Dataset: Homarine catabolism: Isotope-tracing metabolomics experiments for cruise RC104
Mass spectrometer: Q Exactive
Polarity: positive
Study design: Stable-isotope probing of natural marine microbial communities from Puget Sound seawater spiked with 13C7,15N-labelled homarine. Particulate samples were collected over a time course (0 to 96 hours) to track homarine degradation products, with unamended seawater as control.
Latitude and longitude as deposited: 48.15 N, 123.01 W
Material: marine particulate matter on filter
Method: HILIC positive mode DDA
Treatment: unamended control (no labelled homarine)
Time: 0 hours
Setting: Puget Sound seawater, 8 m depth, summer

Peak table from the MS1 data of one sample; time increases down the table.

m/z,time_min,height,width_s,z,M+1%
187.1262,17.71,8.1e3,31,-,-
175.1227,17.71,7.4e3,10,-,-
142.0478,17.73,1.5e4,13,-,-
647.8829,17.73,8.4e3,32,-,-
330.9750,17.76,8.7e3,59,-,-
118.1227,17.76,7.8e3,16,-,-
426.9478,17.76,7.1e3,17,-,-
101.0794,17.76,6.3e3,11,-,-
141.0220,17.78,8.5e3,93,-,-
167.0126,17.80,1.1e4,7,-,-
91.5428,17.80,8.1e3,19,-,-
241.9986,17.80,6.9e3,25,-,-
409.9837,17.83,8.7e3,36,-,-
359.1382,17.83,7.7e3,6,-,-
121.9731,17.83,6.5e3,10,-,-
203.9555,17.85,9.7e3,54,-,-
162.1276,17.85,9.0e3,46,-,-
327.9435,17.85,8.9e3,69,-,-
96.0448,17.85,7.4e3,30,-,-
398.9354,17.85,7.1e3,10,-,-
195.1220,17.85,6.4e3,39,-,-
147.0077,17.87,9.5e3,66,-,-
117.1024,17.87,8.0e3,47,-,-
165.0303,17.87,7.0e3,56,-,-
91.0295,17.89,1.9e4,127,-,-
140.0167,17.89,7.7e3,59,-,-
99.9709,17.91,7.6e3,17,-,-
165.1465,17.91,7.5e3,20,-,-
132.1019,17.94,2.4e4,5,-,-
384.4025,17.94,7.8e3,23,-,-
98.0604,17.94,6.4e3,5,-,-
104.0306,17.96,8.0e3,11,-,-
503.9105,17.96,7.6e3,60,-,-
294.9784,17.96,7.3e3,33,-,-
123.0151,17.98,9.9e3,153,-,-
87.0558,17.98,8.9e3,7,-,-
502.9142,17.98,8.9e3,136,-,-
273.2532,18.01,1.7e4,85,-,-
237.0007,18.01,1.6e4,188,-,-
137.0559,18.01,9.1e3,76,-,-
